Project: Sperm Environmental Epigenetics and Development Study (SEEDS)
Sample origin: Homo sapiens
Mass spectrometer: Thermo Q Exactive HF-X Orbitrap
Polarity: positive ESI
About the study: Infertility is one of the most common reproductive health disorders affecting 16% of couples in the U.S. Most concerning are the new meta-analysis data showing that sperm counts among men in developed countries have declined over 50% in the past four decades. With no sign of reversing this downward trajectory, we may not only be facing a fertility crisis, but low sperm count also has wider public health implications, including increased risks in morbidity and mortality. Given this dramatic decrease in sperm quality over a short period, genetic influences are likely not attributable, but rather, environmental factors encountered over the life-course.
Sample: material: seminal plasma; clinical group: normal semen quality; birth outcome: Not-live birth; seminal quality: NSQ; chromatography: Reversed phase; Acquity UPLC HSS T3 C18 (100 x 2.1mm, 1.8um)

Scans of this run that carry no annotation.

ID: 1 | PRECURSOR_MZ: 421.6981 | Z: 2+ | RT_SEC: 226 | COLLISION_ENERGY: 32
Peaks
* 203.1027:100
* 74.0601:63
* 120.0808:62
* 129.1023:60
* 106.0499:60
* 612.2977:45
* 231.0982:42
* 84.0808:42
* 140.0707:37
* 168.0655:20
* 84.0445:20
* 60.0446:18
* 185.0927:17
* 216.1338:15
* 412.6953:13
* 101.0713:13
* 102.0550:13
* 355.1805:13
* 421.7023:11
* 613.3016:10
* 346.1722:10
* 301.1517:7
* 507.2525:7
* 479.2624:7
* 204.1044:7
* 360.1902:7
* 159.0764:6
* 186.1272:6

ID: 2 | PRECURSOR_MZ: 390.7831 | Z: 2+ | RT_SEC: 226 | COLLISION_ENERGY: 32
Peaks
* 70.0653:100
* 110.0713:94
* 187.1438:58
* 84.0446:49
* 129.1024:46
* 84.0809:46
* 86.0965:34
* 142.6024:30
* 149.0235:23
* 60.0443:20
* 56.0497:18
* 101.0711:18
* 215.1397:16
* 106.0500:16
* 243.1361:15
* 104.0528:15
* 133.5971:14
* 156.0770:13
* 102.0549:13
* 177.1122:13
* 120.0808:11
* 195.0861:11
* 169.1341:10
* 88.0390:10
* 74.0603:9
* 183.1131:8
* 259.0956:8
* 181.0625:8

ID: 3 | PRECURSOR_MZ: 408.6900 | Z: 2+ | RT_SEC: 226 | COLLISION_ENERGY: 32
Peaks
* 129.1024:100
* 408.6908:47
* 271.0919:40
* 84.0809:39
* 243.0978:37
* 328.1134:32
* 84.0445:28
* 240.1342:26
* 262.1397:23
* 373.1720:19
* 128.0707:19
* 72.0809:19
* 363.1662:19
* 102.0550:18
* 101.0709:16
* 114.0554:14
* 546.2916:14
* 225.0872:14
* 110.0594:12
* 239.1496:12
* 399.1883:11
* 372.1913:10
* 134.0452:9
* 381.1741:9
* 427.1823:9
* 400.1860:8
* 199.0704:7
* 390.1971:7

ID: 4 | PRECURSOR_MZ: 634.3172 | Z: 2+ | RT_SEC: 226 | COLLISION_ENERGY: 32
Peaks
* 634.3170:100
* 129.1022:27
* 110.0716:25
* 102.0549:9
* 234.1089:7
* 147.0763:7
* 556.2892:7
* 130.0502:6
* 625.8007:6
* 195.0860:5
* 186.1243:5
* 419.2250:4
* 237.1280:4
* 240.1350:4
* 546.2533:3
* 625.3068:3
* 101.0716:3
* 546.5872:3
* 209.1405:3
* 213.0849:3
* 185.0949:3
* 217.0834:3
* 694.3420:3
* 561.2897:3
* 669.3511:3
* 323.1833:3
* 712.3579:2
* 324.1213:2

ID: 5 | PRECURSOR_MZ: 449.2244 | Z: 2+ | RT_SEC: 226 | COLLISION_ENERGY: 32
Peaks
* 449.2251:100
* 72.0808:94
* 110.0715:42
* 156.0773:32
* 201.1243:15
* 136.0765:15
* 159.0771:12
* 84.0446:12
* 229.1191:9
* 564.9256:9
* 335.1706:8
* 742.3624:7
* 70.0660:7
* 169.0999:6
* 241.1321:6
* 669.3453:6
* 88.0395:5
* 440.2302:5
* 187.0728:5
* 115.0858:5
* 102.0545:5
* 564.5784:4
* 302.7992:4
* 105.1110:4
* 195.9160:4

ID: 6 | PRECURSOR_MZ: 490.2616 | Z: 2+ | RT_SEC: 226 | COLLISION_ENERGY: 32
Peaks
* 129.1024:100
* 490.2603:85
* 110.0714:59
* 84.0804:32
* 84.0439:31
* 237.1330:31
* 344.1950:19
* 481.7470:17
* 186.1228:16
* 257.1606:15
* 102.0551:11
* 70.0652:10
* 302.7967:10
* 209.1398:10
* 166.0612:9
* 136.0736:9
* 130.0508:9
* 101.0706:9
* 220.1041:8
* 147.0751:8
* 72.0793:8

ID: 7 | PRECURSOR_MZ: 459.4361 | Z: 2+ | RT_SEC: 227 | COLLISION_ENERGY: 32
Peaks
* 894.3165:100
* 84.0446:80
* 72.0810:75
* 129.1030:73
* 110.0719:65
* 70.0654:58
* 101.0715:56
* 262.1379:46
* 895.3306:45
* 185.0953:44
* 547.3239:32
* 384.2484:31
* 84.0807:31
* 174.2368:31
* 391.6858:30
* 128.1493:30
* 165.6246:27

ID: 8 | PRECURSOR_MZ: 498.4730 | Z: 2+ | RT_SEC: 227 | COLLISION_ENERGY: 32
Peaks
* 110.0716:100
* 70.0652:99
* 187.1443:97
* 84.0444:76
* 129.1020:57
* 101.0707:45
* 147.0769:44
* 130.0498:42
* 86.0964:41
* 84.0806:40
* 489.2296:34
* 487.2142:32
* 487.4632:26
* 268.1416:22
* 258.1097:22
* 848.4162:20
* 104.0526:19
* 195.0856:18
* 143.1174:17
* 633.3227:16
* 487.7214:16
* 592.9282:16
* 406.2017:14
* 106.0500:13
* 351.6782:13
* 480.2271:13
* 424.7121:12
* 591.9191:12

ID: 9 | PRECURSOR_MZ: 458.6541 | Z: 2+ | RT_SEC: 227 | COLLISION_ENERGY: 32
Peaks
* 458.6565:100
* 110.0708:31
* 84.0440:28
* 894.3096:24
* 72.0809:23
* 70.0648:22
* 129.1033:20
* 84.0810:20
* 102.0546:14
* 481.5115:10

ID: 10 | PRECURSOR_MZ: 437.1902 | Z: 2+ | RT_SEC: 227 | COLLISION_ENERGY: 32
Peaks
* 70.0653:100
* 84.0445:60
* 437.1947:55
* 227.0649:45
* 260.1242:38
* 110.0714:37
* 101.0710:34
* 136.0758:27
* 163.0729:27
* 355.1259:26
* 181.0614:22
* 76.0395:21
* 185.0934:18
* 199.0714:17
* 157.0975:17
* 244.0933:16
* 129.1026:15
* 613.2180:14
* 251.1515:14
* 283.1050:14
* 84.0812:14
* 145.0603:12
* 129.0654:11
* 329.1441:11
* 347.1519:10
* 195.0855:9
* 242.1138:8
* 88.0397:7

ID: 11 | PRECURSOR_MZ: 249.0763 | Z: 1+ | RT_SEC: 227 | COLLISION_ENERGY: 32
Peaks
* 249.0763:100
* 231.0661:5
* 203.0898:2

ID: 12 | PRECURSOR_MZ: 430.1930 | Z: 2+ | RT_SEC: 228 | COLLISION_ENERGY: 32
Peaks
* 129.1024:100
* 84.0809:41
* 84.0444:33
* 154.0499:32
* 262.1392:30
* 240.1354:25
* 373.1737:23
* 72.0809:20
* 101.0709:18
* 239.1511:18
* 134.0451:17
* 363.1646:16
* 390.1986:14
* 270.1097:13
* 372.1870:12
* 407.1571:12
* 327.1298:12
* 87.0555:11
* 381.1753:11
* 546.2941:11
* 236.1029:11
* 110.0718:10
* 102.0550:10
* 408.1917:10
* 88.0395:9
* 242.1148:9
* 128.0710:9
* 252.1352:8

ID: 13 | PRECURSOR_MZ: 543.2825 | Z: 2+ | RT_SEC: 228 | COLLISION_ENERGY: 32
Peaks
* 543.2832:100
* 110.0714:84
* 237.1340:51
* 166.0608:38
* 129.1015:32
* 493.7490:27
* 849.4117:25
* 220.1084:19
* 84.0806:16
* 209.1396:15
* 216.1340:15
* 494.2470:15
* 525.7642:14
* 534.2599:13
* 294.1553:11
* 84.0440:11
* 101.0703:10
* 102.0543:10
* 195.0851:9
* 290.1573:8
* 377.1811:8
* 187.1443:8
* 164.1174:8
* 198.1200:7
* 832.3481:7
* 498.0199:7
* 423.1588:6
* 441.2356:6

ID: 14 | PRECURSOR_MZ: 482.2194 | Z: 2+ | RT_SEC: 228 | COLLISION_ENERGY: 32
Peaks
* 110.0714:100
* 136.0756:35
* 84.0444:33
* 84.0809:23
* 130.0505:19
* 129.1024:18
* 105.0666:18
* 147.0755:17
* 571.6128:16
* 72.0809:15
* 70.0652:14
* 209.1381:14
* 482.2227:10
* 143.1178:10
* 133.0606:9
* 101.0708:8
* 237.1358:8
* 86.0961:8
* 88.0389:8
* 181.0612:7
* 478.4609:7
* 608.6096:7
* 182.0818:7
* 216.0978:7
* 164.1178:7
* 571.9381:6
* 478.7087:6
* 195.0870:6

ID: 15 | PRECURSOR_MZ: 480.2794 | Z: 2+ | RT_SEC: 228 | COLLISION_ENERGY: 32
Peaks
* 110.0714:100
* 129.1024:21
* 551.2824:19
* 156.0770:17
* 173.1287:13
* 70.0652:12
* 84.0810:12
* 413.5452:10
* 88.0397:9
* 133.0610:9
* 551.7795:8
* 86.0967:7
* 338.1826:7
* 413.8726:7
* 467.2329:6
* 84.0447:6
* 320.1740:6
* 104.0533:5
* 436.5329:4
* 474.8924:4
* 209.0991:4
* 474.5527:4

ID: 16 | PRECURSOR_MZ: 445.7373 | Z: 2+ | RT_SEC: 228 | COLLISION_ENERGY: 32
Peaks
* 445.7378:100
* 389.1969:27
* 70.0652:18
* 110.0715:18
* 129.1030:16
* 86.0961:15
* 265.0417:9
* 116.0703:8
* 84.0806:8
* 84.0444:7
* 187.1437:7
* 102.0553:7
* 389.7012:6
* 222.6546:6
* 143.0817:5
* 377.0669:5
* 517.2840:5
* 492.7664:5
* 161.0915:5
* 452.0849:4

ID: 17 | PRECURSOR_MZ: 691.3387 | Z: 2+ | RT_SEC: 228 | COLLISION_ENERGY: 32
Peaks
* 691.3404:100
* 634.7970:17
* 110.0716:13
* 129.1028:10
* 218.1514:6
* 635.2975:5
* 682.3386:5
* 646.8192:4
* 101.0715:4
* 187.1459:4
* 216.0996:4
* 1171.5557:4
* 183.1502:4
* 185.0925:3
* 647.3184:3
* 570.2921:3
* 586.2780:3
* 930.2889:3
* 142.1102:3
* 157.0986:3
* 221.1037:3
* 682.8353:3
* 211.1447:3
* 433.2391:2
* 105.0653:2
* 241.0861:2
* 295.1400:2
* 110.0573:2

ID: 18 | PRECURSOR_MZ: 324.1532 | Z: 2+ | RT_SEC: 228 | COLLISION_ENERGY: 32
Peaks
* 187.1080:100
* 110.0712:49
* 433.2059:37
* 306.1566:30
* 235.1187:28
* 288.1436:26
* 70.0652:20
* 72.0806:15
* 127.0860:11
* 84.0442:9
* 102.0547:9
* 415.1902:8
* 88.0389:8
* 142.0858:7
* 130.0494:6
* 112.0866:6
* 152.0701:5
* 148.0598:5
* 241.1274:5
* 434.2033:5
* 286.1465:5
* 346.3492:4

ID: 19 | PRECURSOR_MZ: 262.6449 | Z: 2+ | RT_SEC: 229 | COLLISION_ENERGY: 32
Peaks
* 60.0447:100
* 187.1081:94
* 110.0714:74
* 251.1508:72
* 173.1286:61
* 70.0652:49
* 231.0665:34
* 324.1690:25
* 166.0600:25
* 234.1247:24
* 86.0961:23
* 84.0806:18
* 306.1565:18
* 235.1198:15
* 129.1020:13
* 288.1451:13
* 70.0283:12
* 72.0804:12
* 223.1546:12
* 320.1741:10
* 437.2565:9
* 84.0440:9
* 252.1571:8
* 262.6417:7
* 155.1184:7
* 188.1093:7
* 353.2184:6
* 174.1305:6

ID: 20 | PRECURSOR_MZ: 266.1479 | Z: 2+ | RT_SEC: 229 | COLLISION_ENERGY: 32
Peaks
* 248.0782:100
* 86.0965:59
* 84.0444:47
* 284.0522:44
* 230.0677:41
* 383.1669:40
* 177.9902:39
* 248.0307:39
* 206.0674:33
* 200.6010:31
* 196.0002:31
* 257.1439:31
* 195.0002:30
* 176.9911:25
* 70.0650:22
* 257.6395:21
* 159.9809:19
* 403.2318:17
* 203.0844:17
* 72.0805:12
* 355.1738:12
* 83.0604:12
* 112.0869:11
* 384.1648:11
* 135.0680:11
* 290.1390:10
* 282.7617:10
* 183.1124:10

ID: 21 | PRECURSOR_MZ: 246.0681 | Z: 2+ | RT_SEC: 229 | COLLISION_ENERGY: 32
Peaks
* 183.9123:100
* 219.0530:61
* 228.0567:54
* 265.0403:49
* 217.9531:40
* 191.0729:37
* 201.9215:23
* 199.9432:23
* 213.9593:23
* 231.9687:22
* 227.9373:18
* 203.9380:18
* 133.0242:16
* 182.1009:16
* 158.1186:15
* 185.9276:13
* 198.0277:13
* 228.5580:12
* 219.5524:12
* 213.9211:12
* 168.9227:11
* 212.0925:11
* 166.0856:10
* 71.0489:10
* 142.0295:10
* 237.0633:9
* 167.9173:9
* 187.1076:8

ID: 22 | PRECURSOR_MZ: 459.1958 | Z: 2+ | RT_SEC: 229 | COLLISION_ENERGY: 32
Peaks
* 110.0717:100
* 129.1022:79
* 201.1240:69
* 84.0444:56
* 86.0966:50
* 84.0810:50
* 72.0811:33
* 88.0397:28
* 185.0932:28
* 101.0717:26
* 396.2719:25
* 229.0820:25
* 535.9525:22
* 70.0653:22
* 536.2972:19
* 262.1441:16
* 240.1344:15
* 102.0550:14
* 239.1497:12
* 141.1050:12
* 158.0925:11
* 66.1498:11

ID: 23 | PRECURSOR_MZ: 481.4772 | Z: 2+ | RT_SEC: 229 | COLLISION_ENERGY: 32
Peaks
* 110.0714:100
* 70.0653:67
* 143.1179:47
* 129.1027:33
* 84.0809:31
* 84.0447:24
* 438.7058:24
* 86.0964:23
* 438.9507:19
* 104.0524:15
* 585.2628:12
* 439.2045:12
* 88.0393:11
* 584.9301:11
* 101.0710:11
* 584.5928:11
* 136.0762:10
* 111.0744:9
* 195.0876:9
* 552.2580:9
* 72.0809:8
* 157.0969:8
* 156.0773:8
* 102.0549:7
* 133.0612:7
* 211.0840:7
* 187.1452:7
* 209.1397:7

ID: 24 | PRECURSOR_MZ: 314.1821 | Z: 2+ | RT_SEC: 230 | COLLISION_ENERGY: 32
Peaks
* 314.1825:100
* 257.6406:48
* 300.0626:37
* 305.1759:31
* 114.0663:25
* 248.6346:18
* 86.0962:11
* 282.0502:11
* 84.0448:11
* 305.6781:10
* 301.0594:9
* 70.0653:9
* 166.0988:8
* 102.0554:7
* 193.1190:6
* 258.1441:6
* 112.0872:6
* 323.1390:5
* 269.0364:5
* 209.0944:5
* 249.6615:5
* 225.6333:4
* 249.1341:4
* 252.6512:4
* 299.0515:4
* 268.0438:4
* 339.1780:4
* 255.2919:3

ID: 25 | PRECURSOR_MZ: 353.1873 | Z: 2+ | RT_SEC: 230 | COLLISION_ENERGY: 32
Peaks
* 129.1017:100
* 84.0809:95
* 404.2585:84
* 274.1198:69
* 276.1719:65
* 130.0660:62
* 222.1230:62
* 110.0724:55
* 86.0968:50
* 75.4419:49
* 159.0930:48
* 146.4272:47
* 132.0806:47
* 88.0394:44
* 100.9345:44
* 179.5772:41
* 84.0455:40
* 164.8001:38

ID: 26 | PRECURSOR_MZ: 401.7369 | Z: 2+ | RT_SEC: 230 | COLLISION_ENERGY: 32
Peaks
* 129.1024:100
* 392.7320:65
* 84.0809:48
* 204.1342:37
* 240.1340:25
* 401.7369:24
* 393.2303:23
* 315.1665:20
* 110.0713:18
* 333.1776:14
* 545.3344:13
* 86.0963:12
* 432.2459:11
* 147.1131:11
* 130.0862:10
* 222.1243:10
* 335.2112:9
* 84.0444:9
* 102.0555:9
* 72.0809:8
* 353.2218:8
* 185.1647:7
* 130.1058:5
* 186.1236:5
* 546.3182:4
* 187.1075:4
* 136.0751:4

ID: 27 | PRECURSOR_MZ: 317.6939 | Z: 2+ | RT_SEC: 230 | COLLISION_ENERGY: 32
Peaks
* 317.6939:100
* 84.0808:38
* 286.1782:30
* 295.1842:14
* 272.1797:13
* 110.0716:12
* 350.2322:12
* 85.0284:11
* 264.1833:10
* 115.0753:10
* 286.6789:10
* 130.0863:9
* 263.1757:9
* 156.0767:8
* 255.1774:7
* 277.1731:7
* 241.1070:7
* 308.6880:6
* 294.6920:6
* 332.2251:5
* 479.3121:5
* 295.6877:4
* 69.0701:4
* 139.0743:4
* 97.0644:4
* 254.1690:3
* 309.1880:3
* 145.0493:3

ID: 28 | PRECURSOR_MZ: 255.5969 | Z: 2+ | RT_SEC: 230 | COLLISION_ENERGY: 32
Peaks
* 129.1023:100
* 272.0443:80
* 257.1607:60
* 192.0543:53
* 255.5977:45
* 72.0806:44
* 174.0181:37
* 240.1344:29
* 247.0838:26
* 254.0335:26
* 84.0444:23
* 84.0808:21
* 118.0860:20
* 237.9634:19
* 222.1236:18
* 210.0647:13
* 105.9779:11
* 156.0340:10
* 174.0471:10
* 153.9813:10
* 411.1191:9
* 290.0560:9
* 264.6017:9
* 195.1124:9
* 211.0841:8
* 273.0455:8
* 278.0811:8
* 203.9789:8

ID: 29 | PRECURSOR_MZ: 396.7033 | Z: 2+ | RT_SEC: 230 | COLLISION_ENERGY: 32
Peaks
* 120.0812:100
* 396.7032:94
* 110.0713:46
* 274.1194:45
* 130.0657:37
* 129.1028:37
* 491.2914:37
* 143.0453:29
* 339.1907:25
* 84.0806:20
* 84.0442:20
* 132.0814:18
* 159.0920:18
* 365.0946:18
* 253.1167:17
* 334.2091:17
* 238.0616:16
* 191.6767:16
* 386.2492:16
* 241.1284:15
* 403.4778:15
* 86.0971:15
* 88.0394:14
* 73.8648:12
* 132.2901:12

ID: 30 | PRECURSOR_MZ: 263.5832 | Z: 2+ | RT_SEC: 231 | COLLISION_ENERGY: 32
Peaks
* 231.0661:100
* 72.0808:86
* 232.0712:28
* 312.0667:27
* 169.0513:27
* 84.0443:23
* 118.0858:22
* 311.0779:22
* 337.0952:22
* 245.0811:21
* 284.0692:21
* 84.0803:16
* 266.0589:14
* 240.5808:13
* 191.0467:13
* 255.0671:12
* 133.5329:12
* 129.1032:11
* 263.5824:11
* 213.0539:9
* 65.7692:9
* 248.9040:8
* 248.9690:8
* 120.0811:8
* 294.0522:7
* 240.1342:7
* 208.8862:6
* 374.5978:6

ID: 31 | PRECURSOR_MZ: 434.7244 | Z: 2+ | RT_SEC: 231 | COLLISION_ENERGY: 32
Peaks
* 110.0715:100
* 86.0966:68
* 84.0444:30
* 136.0781:27
* 592.2855:22
* 249.1590:21
* 84.0805:21
* 129.1018:19
* 70.0650:14
* 302.7830:13
* 147.0761:12
* 216.0992:9
* 155.0909:8
* 130.0506:7
* 417.1944:7
* 364.2879:7
* 147.1156:6
* 91.7694:6
* 171.7016:6
* 214.3126:5
* 221.0984:5
* 63.5407:5
* 201.1206:5
* 94.2747:5
* 162.7070:5
* 83.9728:5

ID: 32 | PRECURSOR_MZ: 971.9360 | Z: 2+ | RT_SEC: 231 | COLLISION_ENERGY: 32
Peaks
* 971.9261:100
* 209.1396:13
* 164.1188:7
* 237.1349:7
* 963.4224:6
* 962.9171:5
* 1290.6266:5
* 1405.6418:5
* 538.2269:4
* 352.1616:3
* 334.1504:3
* 653.2553:2
* 423.1985:2
* 853.8662:2
* 1291.5652:2
* 1591.7123:2
* 1706.7340:2
* 1038.5470:2
* 253.0885:2
* 1520.6840:2
* 1406.6420:2
* 1707.6707:1
* 302.8072:1
* 881.3885:1
* 1039.5155:1
* 363.1428:1
* 949.8919:1
* 751.8142:1

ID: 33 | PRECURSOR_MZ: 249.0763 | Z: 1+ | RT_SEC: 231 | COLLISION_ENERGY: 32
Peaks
* 249.0765:100
* 231.0665:5
* 150.1106:1
* 130.0127:1

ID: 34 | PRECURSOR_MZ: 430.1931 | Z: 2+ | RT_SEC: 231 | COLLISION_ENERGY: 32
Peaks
* 129.1025:100
* 110.0714:91
* 86.0965:55
* 88.0397:51
* 84.0813:51
* 84.0446:47
* 72.0810:46
* 154.0512:43
* 185.0565:41
* 430.1971:40
* 372.1863:38
* 101.0717:34
* 240.1371:33
* 262.1427:31
* 203.0673:28
* 373.1723:21
* 314.6653:18
* 70.0658:17
* 134.0464:16
* 364.1500:16
* 302.7802:16
* 70.0290:16
* 413.9261:15
* 118.6556:13
* 82.3297:13
* 89.3590:12

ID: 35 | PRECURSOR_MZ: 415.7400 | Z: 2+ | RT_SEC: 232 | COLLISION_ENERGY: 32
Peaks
* 72.0808:100
* 129.1023:41
* 147.0764:40
* 143.1176:36
* 171.1129:27
* 130.0505:26
* 84.0808:20
* 86.0959:18
* 660.3538:16
* 731.4052:16
* 84.0442:13
* 409.5526:12
* 201.1229:11
* 136.0618:9
* 216.0981:9
* 186.1242:9
* 70.0654:8
* 110.0714:8
* 102.0548:5
* 260.1624:5
* 101.0709:5
* 409.8921:4
* 130.0703:4
* 732.3775:4

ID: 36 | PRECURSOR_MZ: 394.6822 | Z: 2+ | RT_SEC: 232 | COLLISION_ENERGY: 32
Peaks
* 110.0718:100
* 70.0652:71
* 84.0444:69
* 385.6774:60
* 187.1439:54
* 84.0808:50
* 129.1022:47
* 394.6818:40
* 136.0756:35
* 195.0873:35
* 291.1334:30
* 162.0913:25
* 86.0968:25
* 60.0447:24
* 101.0708:23
* 102.0553:23
* 386.1757:19
* 167.0929:17
* 104.0528:17
* 142.6024:16
* 177.1132:14
* 56.0498:14
* 202.1187:13
* 178.0617:13
* 128.0702:12
* 330.1602:11
* 470.2289:10
* 106.0498:10

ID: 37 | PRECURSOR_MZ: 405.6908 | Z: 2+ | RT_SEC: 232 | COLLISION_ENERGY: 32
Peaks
* 120.0810:100
* 110.0714:97
* 405.6917:29
* 70.0651:26
* 136.0759:21
* 156.0771:20
* 235.1176:16
* 335.1700:13
* 319.1417:11
* 84.0448:10
* 86.0964:10
* 129.1030:10
* 485.7313:10
* 166.0613:8
* 84.0807:8
* 195.0887:8
* 121.0844:8
* 307.1419:8
* 182.0816:8
* 305.1370:7
* 534.2605:7
* 221.1003:6
* 165.0538:6
* 245.1278:6
* 145.0974:6
* 324.1531:6
* 486.2401:5
* 82.0651:5

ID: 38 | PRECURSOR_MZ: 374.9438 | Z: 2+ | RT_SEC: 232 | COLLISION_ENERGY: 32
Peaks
* 110.0715:100
* 70.0652:23
* 199.1075:22
* 156.0773:21
* 86.0962:20
* 413.8707:18
* 243.0710:16
* 84.0801:11
* 244.2957:11
* 60.0451:11
* 84.0438:11
* 444.8963:11
* 173.1299:10
* 128.0455:10
* 166.0597:9
* 166.3513:9

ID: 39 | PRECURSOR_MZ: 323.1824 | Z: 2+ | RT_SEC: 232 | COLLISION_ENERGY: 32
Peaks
* 129.1024:100
* 72.0809:31
* 278.1865:14
* 157.0973:13
* 301.1890:13
* 239.1504:12
* 240.1339:11
* 472.2419:7
* 84.0809:7
* 269.1807:7
* 471.2556:6
* 355.1587:5
* 489.2652:5
* 130.1060:5
* 301.6905:5
* 266.6444:5
* 222.1233:4
* 84.0445:4
* 278.6877:4

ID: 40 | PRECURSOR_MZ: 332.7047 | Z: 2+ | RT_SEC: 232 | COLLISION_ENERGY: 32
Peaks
* 310.7107:100
* 311.2133:34
* 110.0718:23
* 287.7107:21
* 156.0768:18
* 114.1023:14
* 315.1934:10
* 186.1607:10
* 258.1825:9
* 139.0841:8
* 406.2961:8
* 72.0808:7
* 70.0649:7
* 288.2055:6
* 204.0603:6
* 352.2477:6
* 465.3423:5
* 159.0911:5
* 170.0607:5
* 90.0448:5

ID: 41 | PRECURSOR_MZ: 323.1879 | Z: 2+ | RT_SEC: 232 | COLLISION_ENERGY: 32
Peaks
* 129.1023:100
* 72.0809:29
* 157.0972:13
* 323.1873:13
* 301.1888:12
* 239.1502:11
* 278.1865:10
* 240.1340:10
* 472.2416:8
* 84.0810:7
* 489.2678:6
* 130.1058:6
* 471.2563:5
* 269.1797:5
* 355.1612:5
* 266.6464:4

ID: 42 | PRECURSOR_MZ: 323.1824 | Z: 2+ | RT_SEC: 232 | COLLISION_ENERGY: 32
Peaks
* 129.1023:100
* 72.0808:30
* 157.0972:14
* 240.1342:12
* 239.1499:11
* 301.1890:10
* 278.1858:10
* 472.2429:9
* 84.0808:7
* 471.2565:6
* 489.2670:6
* 355.1616:6
* 130.1061:5
* 269.1809:5
* 266.6458:4
* 101.0709:4
* 84.0447:4

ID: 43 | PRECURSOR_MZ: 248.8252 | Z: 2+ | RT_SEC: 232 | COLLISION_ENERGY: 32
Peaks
* 231.0661:100
* 62.2717:21
* 62.2648:18
* 377.8546:12
* 217.0512:11

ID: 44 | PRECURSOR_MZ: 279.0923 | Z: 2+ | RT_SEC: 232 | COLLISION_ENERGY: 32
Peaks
* 149.0235:100
* 261.1513:53
* 210.9357:46
* 234.9733:45
* 215.1465:27
* 252.9853:25
* 208.8836:25
* 183.9131:24
* 302.7736:22
* 265.0414:20
* 243.1421:19
* 264.8725:15
* 190.8714:14
* 168.9270:14
* 84.9589:14
* 236.9712:13
* 75.2019:12
* 54.9076:11

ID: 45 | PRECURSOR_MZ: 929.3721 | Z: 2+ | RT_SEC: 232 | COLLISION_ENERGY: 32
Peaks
* 929.3813:100
* 907.8593:33
* 907.3659:26
* 920.8641:18
* 1409.8304:17
* 167.7623:17
* 665.7540:16
* 182.7861:15
* 710.8834:15
* 302.7917:15
* 248.2229:14

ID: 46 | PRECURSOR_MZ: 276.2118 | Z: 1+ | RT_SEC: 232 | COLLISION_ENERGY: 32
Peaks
* 84.0810:100
* 81.0701:95
* 112.1123:73
* 99.0802:64
* 85.0285:63
* 143.0019:47
* 270.2152:37
* 218.1705:37
* 218.8718:36
* 129.1036:36
* 98.0970:35
* 124.9906:34

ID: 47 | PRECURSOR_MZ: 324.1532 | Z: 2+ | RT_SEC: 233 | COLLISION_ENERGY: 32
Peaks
* 129.1023:100
* 72.0808:36
* 130.1057:29
* 187.1073:15
* 157.0971:13
* 239.1509:12
* 240.1406:11
* 433.2034:10
* 278.6864:9
* 473.2495:9
* 267.1465:8
* 472.2492:8
* 301.6886:8
* 84.0447:7
* 84.0811:6
* 314.6825:6
* 490.2709:6
* 241.1374:5
* 73.0845:5
* 355.1664:5
* 102.0551:4
* 244.0966:4

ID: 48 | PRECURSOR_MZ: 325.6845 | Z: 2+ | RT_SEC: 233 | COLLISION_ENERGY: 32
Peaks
* 70.0652:100
* 110.0714:55
* 187.1076:33
* 60.0447:27
* 325.6845:23
* 445.7383:17
* 402.2209:16
* 395.2033:10
* 367.2053:9
* 389.1954:9
* 86.0964:9
* 102.0550:7
* 194.1040:7
* 150.0664:7
* 345.6811:7
* 147.0763:6
* 427.7262:6
* 287.1760:5
* 464.2640:4
* 222.6560:4
* 84.0446:4
* 74.0599:4
* 129.0666:4

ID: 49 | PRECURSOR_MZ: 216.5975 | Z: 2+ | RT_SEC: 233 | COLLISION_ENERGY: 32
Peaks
* 156.0769:100
* 202.9634:90
* 84.0443:64
* 203.0158:48
* 186.9686:47
* 186.0911:47
* 208.0836:42
* 121.0652:35
* 110.0716:34
* 86.0961:28
* 185.0055:24
* 174.9315:21
* 130.0500:21
* 122.5578:17
* 170.9143:16
* 188.9220:16
* 116.0707:15
* 99.0806:13
* 160.9163:13
* 185.0818:13
* 285.1328:13
* 303.1478:12
* 144.9976:12
* 203.9117:11
* 84.9598:10
* 188.1274:10
* 218.8661:10
* 189.0208:9

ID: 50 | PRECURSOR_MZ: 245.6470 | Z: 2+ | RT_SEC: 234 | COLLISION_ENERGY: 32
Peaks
* 129.1023:100
* 74.0601:84
* 84.0444:60
* 56.0498:38
* 84.0808:35
* 240.1342:34
* 86.0964:24
* 371.2287:13
* 260.1966:10
* 389.2393:9
* 222.1238:8
* 58.0654:7
* 258.1446:6
* 147.1129:5
* 236.6417:5
* 203.1026:5
* 130.1060:5
* 102.0551:5
* 245.6470:5
* 185.0919:4

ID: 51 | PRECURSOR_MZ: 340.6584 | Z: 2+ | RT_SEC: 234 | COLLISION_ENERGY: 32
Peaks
* 110.0718:100
* 120.0813:99
* 84.0807:72
* 129.1026:71
* 207.1132:67
* 70.0649:43
* 84.0442:33
* 235.1110:29
* 72.0809:26
* 388.6316:25
* 284.3990:25
* 163.2222:23
* 57.4307:23
* 203.4769:22
* 72.0648:21
* 83.7762:21
* 62.9897:21
* 158.5196:21
* 199.3140:20
* 63.0465:20
